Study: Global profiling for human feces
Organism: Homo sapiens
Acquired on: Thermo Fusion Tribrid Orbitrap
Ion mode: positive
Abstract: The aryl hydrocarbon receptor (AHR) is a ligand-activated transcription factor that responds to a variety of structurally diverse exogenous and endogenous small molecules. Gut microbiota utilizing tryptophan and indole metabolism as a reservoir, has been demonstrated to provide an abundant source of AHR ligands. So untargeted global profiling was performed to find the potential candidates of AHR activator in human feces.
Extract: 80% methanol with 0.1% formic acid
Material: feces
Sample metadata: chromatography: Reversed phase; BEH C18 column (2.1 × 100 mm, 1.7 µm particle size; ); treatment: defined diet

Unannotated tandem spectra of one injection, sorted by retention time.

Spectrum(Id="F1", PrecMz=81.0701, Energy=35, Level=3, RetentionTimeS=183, msms=[
    (53.039, 100.0),
    (68.431, 13.2),
    (79.054, 52.1),
    (81.070, 56.4)
])

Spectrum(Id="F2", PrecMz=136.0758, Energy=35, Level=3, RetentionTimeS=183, msms=[
    (59.143, 40.1),
    (132.445, 47.9),
    (136.077, 100.0)
])

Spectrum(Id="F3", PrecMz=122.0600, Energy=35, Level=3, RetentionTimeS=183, msms=[
    (78.377, 31.7),
    (82.668, 29.5),
    (87.401, 26.8),
    (94.066, 100.0)
])

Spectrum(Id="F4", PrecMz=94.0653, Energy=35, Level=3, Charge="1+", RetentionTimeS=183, msms=[
    (50.741, 57.1),
    (94.066, 100.0)
])

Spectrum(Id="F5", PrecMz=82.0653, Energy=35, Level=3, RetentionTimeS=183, msms=[
    (52.442, 39.5),
    (55.054, 100.0),
    (67.042, 43.9),
    (70.952, 52.5),
    (82.065, 85.5)
])

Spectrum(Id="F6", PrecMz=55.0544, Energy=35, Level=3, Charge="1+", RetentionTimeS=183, msms=[
    (51.969, 88.7),
    (52.209, 96.1),
    (53.350, 100.0),
    (53.377, 93.5)
])

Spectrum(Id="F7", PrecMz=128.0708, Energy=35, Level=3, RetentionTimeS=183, msms=[
    (55.458, 94.6),
    (70.189, 84.4),
    (75.828, 100.0)
])

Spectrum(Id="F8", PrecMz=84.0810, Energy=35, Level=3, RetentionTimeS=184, msms=[
    (53.111, 2.1),
    (55.055, 6.2),
    (56.050, 38.4),
    (62.159, 1.9),
    (66.431, 2.0),
    (82.066, 8.7),
    (84.081, 100.0)
])

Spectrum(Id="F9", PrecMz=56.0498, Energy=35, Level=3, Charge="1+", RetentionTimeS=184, msms=[
    (50.265, 100.0),
    (50.642, 72.8),
    (51.336, 78.3),
    (52.318, 84.8),
    (52.490, 81.3),
    (53.208, 87.3),
    (53.733, 95.4)
])

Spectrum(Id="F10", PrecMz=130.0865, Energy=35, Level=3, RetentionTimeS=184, msms=[
    (50.545, 76.5),
    (55.411, 78.4),
    (57.422, 77.2),
    (65.767, 77.3),
    (67.741, 86.8),
    (67.907, 77.7),
    (72.477, 82.3),
    (76.320, 80.4),
    (84.081, 100.0),
    (100.261, 87.8),
    (110.631, 89.7),
    (111.479, 74.7),
    (114.879, 76.2),
    (122.897, 93.0)
])

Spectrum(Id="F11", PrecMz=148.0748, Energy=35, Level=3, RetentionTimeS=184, msms=[
    (52.052, 83.3),
    (59.161, 84.3),
    (63.910, 86.0),
    (66.198, 84.1),
    (67.882, 83.8),
    (70.951, 100.0),
    (72.117, 82.4),
    (76.644, 88.6),
    (98.775, 94.3),
    (111.861, 88.0),
    (115.261, 86.9),
    (124.783, 89.5),
    (125.109, 87.5),
    (130.563, 85.5)
])

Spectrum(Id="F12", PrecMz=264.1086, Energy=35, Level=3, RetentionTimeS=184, msms=[
    (58.601, 32.0),
    (101.375, 40.2),
    (148.174, 81.4),
    (159.543, 31.8),
    (178.270, 100.0),
    (192.284, 34.2)
])

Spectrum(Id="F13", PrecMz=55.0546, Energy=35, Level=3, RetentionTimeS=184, msms=[
    (50.573, 87.8),
    (50.964, 100.0),
    (51.217, 78.2),
    (51.558, 90.0),
    (51.959, 84.5),
    (52.910, 92.1)
])

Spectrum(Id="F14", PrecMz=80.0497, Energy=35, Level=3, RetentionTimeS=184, msms=[
    (53.039, 16.3),
    (60.327, 2.8),
    (80.050, 100.0)
])

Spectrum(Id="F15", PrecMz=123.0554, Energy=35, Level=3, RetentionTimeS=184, msms=[
    (80.050, 100.0),
    (96.045, 28.1),
    (123.055, 98.9)
])

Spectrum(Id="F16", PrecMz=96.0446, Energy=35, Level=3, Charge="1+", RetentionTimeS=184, msms=[
    (59.399, 12.7),
    (78.034, 38.1),
    (96.045, 100.0)
])

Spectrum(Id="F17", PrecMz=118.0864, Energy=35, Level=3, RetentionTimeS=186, msms=[
    (50.725, 5.6),
    (55.055, 100.0),
    (56.050, 47.0),
    (59.050, 25.5),
    (66.072, 5.6),
    (91.055, 7.8),
    (100.077, 7.3),
    (101.060, 12.7)
])

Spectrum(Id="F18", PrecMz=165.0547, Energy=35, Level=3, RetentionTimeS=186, msms=[
    (67.054, 13.3),
    (71.013, 6.0),
    (77.039, 32.0),
    (79.054, 7.5),
    (81.070, 15.1),
    (91.054, 100.0),
    (93.070, 19.1),
    (95.049, 49.0),
    (109.065, 7.3),
    (119.049, 26.8),
    (120.058, 8.7),
    (123.044, 85.2),
    (137.060, 32.3),
    (165.054, 21.3)
])

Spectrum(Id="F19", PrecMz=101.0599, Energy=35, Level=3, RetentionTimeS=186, msms=[
    (53.039, 3.1),
    (55.054, 100.0),
    (56.050, 23.2),
    (59.049, 20.1),
    (67.636, 2.2),
    (83.050, 3.3),
    (101.060, 2.8)
])

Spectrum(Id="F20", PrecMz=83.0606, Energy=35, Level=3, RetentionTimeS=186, msms=[
    (55.054, 2.7),
    (56.050, 27.1),
    (56.288, 1.7),
    (83.061, 100.0)
])

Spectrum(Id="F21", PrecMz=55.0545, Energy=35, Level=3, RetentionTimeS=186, msms=[
    (51.187, 100.0)
])

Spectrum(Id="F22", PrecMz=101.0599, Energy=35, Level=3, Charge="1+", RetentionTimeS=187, msms=[
    (55.054, 100.0),
    (59.050, 19.9)
])

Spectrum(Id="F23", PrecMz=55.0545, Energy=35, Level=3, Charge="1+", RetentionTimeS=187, msms=[
    (52.074, 100.0)
])

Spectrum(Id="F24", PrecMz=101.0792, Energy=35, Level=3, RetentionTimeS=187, msms=[
    (55.232, 84.5),
    (68.932, 83.6),
    (101.079, 100.0)
])

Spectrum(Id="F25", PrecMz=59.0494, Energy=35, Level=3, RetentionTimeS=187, msms=[
    (51.238, 84.0),
    (51.301, 73.3),
    (51.506, 74.4),
    (54.599, 71.3),
    (56.653, 100.0)
])

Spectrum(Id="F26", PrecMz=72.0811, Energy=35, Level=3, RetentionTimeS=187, msms=[
    (55.055, 8.0),
    (56.050, 11.5),
    (57.057, 16.2),
    (70.065, 19.3),
    (72.081, 100.0)
])

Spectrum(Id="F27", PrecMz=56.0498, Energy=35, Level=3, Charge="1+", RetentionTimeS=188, msms=[
    (56.050, 100.0)
])

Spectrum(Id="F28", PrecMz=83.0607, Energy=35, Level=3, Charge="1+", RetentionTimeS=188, msms=[
    (56.050, 30.5),
    (83.061, 100.0)
])

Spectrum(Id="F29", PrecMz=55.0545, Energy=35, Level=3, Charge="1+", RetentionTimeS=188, msms=[
    (50.641, 85.1),
    (50.973, 100.0),
    (50.982, 84.8),
    (51.777, 74.2),
    (52.913, 84.6),
    (53.309, 89.5)
])

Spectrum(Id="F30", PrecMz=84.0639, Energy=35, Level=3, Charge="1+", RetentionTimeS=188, msms=[
    (56.050, 60.1),
    (57.053, 23.6),
    (80.553, 23.3),
    (84.065, 100.0)
])

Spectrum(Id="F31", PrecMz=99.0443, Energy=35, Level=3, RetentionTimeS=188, msms=[
    (58.351, 100.0),
    (72.619, 87.8)
])

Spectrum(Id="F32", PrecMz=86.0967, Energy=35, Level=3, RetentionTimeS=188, msms=[
    (51.711, 19.3),
    (70.369, 20.9),
    (73.535, 18.9),
    (86.097, 100.0)
])

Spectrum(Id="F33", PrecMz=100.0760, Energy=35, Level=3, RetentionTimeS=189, msms=[
    (55.055, 10.7),
    (56.050, 43.9),
    (57.070, 3.5),
    (82.066, 6.5),
    (100.076, 100.0)
])

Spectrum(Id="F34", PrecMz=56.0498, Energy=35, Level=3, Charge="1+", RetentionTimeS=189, msms=[
    (51.308, 16.1),
    (51.470, 17.2),
    (51.928, 12.6),
    (52.261, 15.2),
    (52.852, 13.6),
    (53.845, 14.9),
    (56.050, 100.0)
])

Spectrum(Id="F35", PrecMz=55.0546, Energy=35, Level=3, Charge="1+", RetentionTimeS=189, msms=[
    (52.058, 100.0),
    (52.755, 97.7)
])

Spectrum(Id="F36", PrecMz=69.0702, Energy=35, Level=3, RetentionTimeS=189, msms=[
    (51.279, 100.0),
    (51.635, 65.4),
    (51.794, 68.0),
    (52.251, 80.7),
    (55.570, 75.3),
    (56.524, 62.5),
    (56.740, 61.2),
    (59.907, 59.1),
    (60.304, 63.0),
    (61.531, 82.1),
    (65.144, 80.9),
    (69.070, 58.5)
])

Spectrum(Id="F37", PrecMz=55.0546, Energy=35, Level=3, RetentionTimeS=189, msms=[
    (50.322, 100.0)
])

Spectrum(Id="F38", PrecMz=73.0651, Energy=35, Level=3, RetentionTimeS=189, msms=[
    (55.054, 100.0),
    (58.042, 15.1)
])

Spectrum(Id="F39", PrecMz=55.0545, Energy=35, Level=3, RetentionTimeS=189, msms=[
    (53.908, 75.3),
    (54.146, 100.0)
])

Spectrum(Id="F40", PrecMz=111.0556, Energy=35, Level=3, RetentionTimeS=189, msms=[
    (69.045, 67.0),
    (70.766, 3.7),
    (93.045, 100.0),
    (111.056, 26.0)
])

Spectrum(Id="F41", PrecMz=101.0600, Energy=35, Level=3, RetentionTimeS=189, msms=[
    (55.054, 100.0),
    (59.049, 17.0)
])

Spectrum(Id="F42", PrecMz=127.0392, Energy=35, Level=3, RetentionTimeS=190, msms=[
    (53.039, 9.5),
    (53.298, 2.1),
    (55.018, 3.1),
    (83.620, 2.4),
    (109.029, 9.4),
    (115.315, 2.4),
    (127.039, 100.0)
])

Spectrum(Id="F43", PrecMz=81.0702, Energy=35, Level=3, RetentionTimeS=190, msms=[
    (53.039, 100.0),
    (54.566, 17.4),
    (61.156, 16.4),
    (70.180, 16.1),
    (79.055, 74.3),
    (81.071, 71.3)
])

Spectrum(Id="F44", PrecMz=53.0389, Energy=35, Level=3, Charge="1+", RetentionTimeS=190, msms=[
    (51.023, 100.0),
    (53.039, 60.6)
])

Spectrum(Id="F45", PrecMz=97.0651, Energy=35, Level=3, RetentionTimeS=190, msms=[
    (50.292, 85.0),
    (54.389, 81.0),
    (56.241, 97.9),
    (57.300, 100.0),
    (58.150, 88.5),
    (58.591, 83.4),
    (67.988, 79.7),
    (74.725, 87.6),
    (76.889, 87.2),
    (80.511, 92.8),
    (82.072, 79.0),
    (83.964, 84.1),
    (84.684, 90.9),
    (89.470, 89.7)
])

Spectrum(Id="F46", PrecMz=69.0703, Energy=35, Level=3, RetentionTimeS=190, msms=[
    (50.090, 82.3),
    (50.156, 72.9),
    (51.335, 84.8),
    (54.825, 82.8),
    (54.875, 79.7),
    (55.873, 86.3),
    (57.042, 86.4),
    (57.625, 80.0),
    (62.301, 89.9),
    (63.473, 100.0),
    (63.814, 88.5),
    (65.504, 88.0),
    (66.113, 98.2),
    (66.562, 84.5)
])

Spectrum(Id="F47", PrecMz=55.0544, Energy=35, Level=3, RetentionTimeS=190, msms=[
    (50.870, 100.0),
    (51.398, 65.0),
    (51.567, 80.8),
    (52.429, 72.5)
])

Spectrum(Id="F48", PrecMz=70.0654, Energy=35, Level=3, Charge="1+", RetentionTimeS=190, msms=[
    (53.462, 5.3),
    (55.668, 5.2),
    (65.795, 5.3),
    (65.899, 5.1),
    (68.050, 4.9),
    (70.065, 100.0)
])

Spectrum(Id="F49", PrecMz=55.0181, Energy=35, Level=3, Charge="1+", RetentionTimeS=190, msms=[
    (50.805, 98.0),
    (51.705, 100.0)
])

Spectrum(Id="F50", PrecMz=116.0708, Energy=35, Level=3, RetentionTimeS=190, msms=[
    (55.823, 99.1),
    (64.071, 100.0)
])

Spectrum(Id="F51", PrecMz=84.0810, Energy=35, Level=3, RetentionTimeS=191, msms=[
    (55.055, 4.3),
    (56.050, 36.1),
    (67.055, 2.0),
    (82.066, 8.4),
    (84.081, 100.0)
])

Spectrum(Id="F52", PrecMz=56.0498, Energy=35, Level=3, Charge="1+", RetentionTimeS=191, msms=[
    (50.337, 68.1),
    (50.562, 74.6),
    (51.063, 80.8),
    (52.185, 100.0),
    (52.941, 78.9),
    (53.057, 83.2)
])

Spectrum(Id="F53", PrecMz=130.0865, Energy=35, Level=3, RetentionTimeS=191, msms=[
    (130.067, 100.0)
])

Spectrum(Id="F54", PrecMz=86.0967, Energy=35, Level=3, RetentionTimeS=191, msms=[
    (77.699, 100.0),
    (78.602, 76.6)
])

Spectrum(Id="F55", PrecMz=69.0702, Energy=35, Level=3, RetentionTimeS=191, msms=[
    (51.704, 74.5),
    (53.077, 70.0),
    (53.989, 72.6),
    (54.112, 90.7),
    (55.643, 84.4),
    (56.915, 82.8),
    (56.994, 65.7),
    (57.447, 72.9),
    (60.909, 100.0),
    (61.932, 85.0)
])

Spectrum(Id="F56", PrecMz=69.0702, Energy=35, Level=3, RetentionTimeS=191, msms=[
    (52.631, 79.6),
    (54.347, 82.5),
    (55.432, 85.6),
    (57.079, 88.2),
    (57.429, 91.2),
    (60.280, 72.8),
    (62.736, 80.1),
    (64.740, 74.3),
    (65.903, 83.8),
    (66.291, 79.4),
    (66.939, 100.0),
    (67.518, 74.2)
])

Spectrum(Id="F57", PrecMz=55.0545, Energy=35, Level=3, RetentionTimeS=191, msms=[
    (50.331, 100.0),
    (53.181, 71.2),
    (55.055, 83.4)
])

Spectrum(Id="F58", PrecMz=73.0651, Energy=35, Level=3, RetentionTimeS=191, msms=[
    (55.054, 100.0),
    (58.042, 17.1)
])

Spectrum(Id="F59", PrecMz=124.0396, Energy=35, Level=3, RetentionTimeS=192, msms=[
    (50.279, 3.7),
    (62.355, 4.6),
    (78.034, 25.0),
    (80.050, 49.1),
    (96.045, 6.4),
    (104.451, 3.9),
    (124.039, 100.0)
])

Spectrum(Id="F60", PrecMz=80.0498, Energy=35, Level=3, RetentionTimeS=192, msms=[
    (53.039, 17.0),
    (56.811, 2.0),
    (76.529, 1.9),
    (80.050, 100.0)
])
